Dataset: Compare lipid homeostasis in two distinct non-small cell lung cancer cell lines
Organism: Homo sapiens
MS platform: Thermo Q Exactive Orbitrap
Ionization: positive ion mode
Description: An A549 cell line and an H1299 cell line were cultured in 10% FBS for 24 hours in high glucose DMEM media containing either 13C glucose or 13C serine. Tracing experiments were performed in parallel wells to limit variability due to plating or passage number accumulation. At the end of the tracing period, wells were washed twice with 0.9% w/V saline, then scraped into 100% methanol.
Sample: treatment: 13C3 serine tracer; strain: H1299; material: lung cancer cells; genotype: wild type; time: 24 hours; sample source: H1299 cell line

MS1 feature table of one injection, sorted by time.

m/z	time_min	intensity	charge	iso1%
555.5348	13.85	2.5e5	-	-
1488.1349	13.85	2.4e5	-	-
806.6063	13.86	8.9e5	-	-
661.9366	13.86	4.6e5	-	-
944.7030	13.86	3.6e5	1	78
588.9127	13.86	2.2e5	-	-
553.5683	13.86	1.6e5	-	-
1338.8724	13.87	3.9e5	-	-
1672.2255	13.87	3.8e5	1	56
703.5739	13.87	3.0e5	-	-
807.5736	13.87	2.8e5	-	-
955.7278	13.87	2.5e5	-	-
1554.1856	13.87	2.5e5	-	-
680.9300	13.87	2.3e5	-	-
954.7241	13.87	2.0e5	-	-
844.5851	13.88	7.6e5	1	67
1506.1825	13.88	7.6e5	1	98
662.6170	13.88	3.2e5	-	-
660.9337	13.89	7.7e5	-	-
816.5874	13.89	5.4e5	-	-
552.6352	13.89	4.0e5	-	-
780.5695	13.89	3.1e5	-	-
579.9068	13.89	1.6e5	-	-
874.6327	13.90	4.0e5	-	-
1600.2135	13.90	3.4e5	-	-
784.6131	13.90	2.9e5	-	-
730.5742	13.90	2.9e5	-	-
678.5440	13.90	2.8e5	-	-
816.5514	13.90	7.0e5	1	61
1556.2014	13.90	5.2e5	1	103
595.5294	13.90	4.0e5	-	-
1508.1911	13.90	3.4e5	-	-
577.5191	13.91	1.2e6	1	48
1648.2232	13.91	4.8e5	1	99
1565.2262	13.91	3.6e5	1	98
1610.2110	13.91	3.3e5	-	-
1562.2033	13.91	3.2e5	-	-
1514.1489	13.91	2.8e5	-	-
827.6264	13.91	2.0e5	-	-
970.7198	13.92	1.3e6	1	57
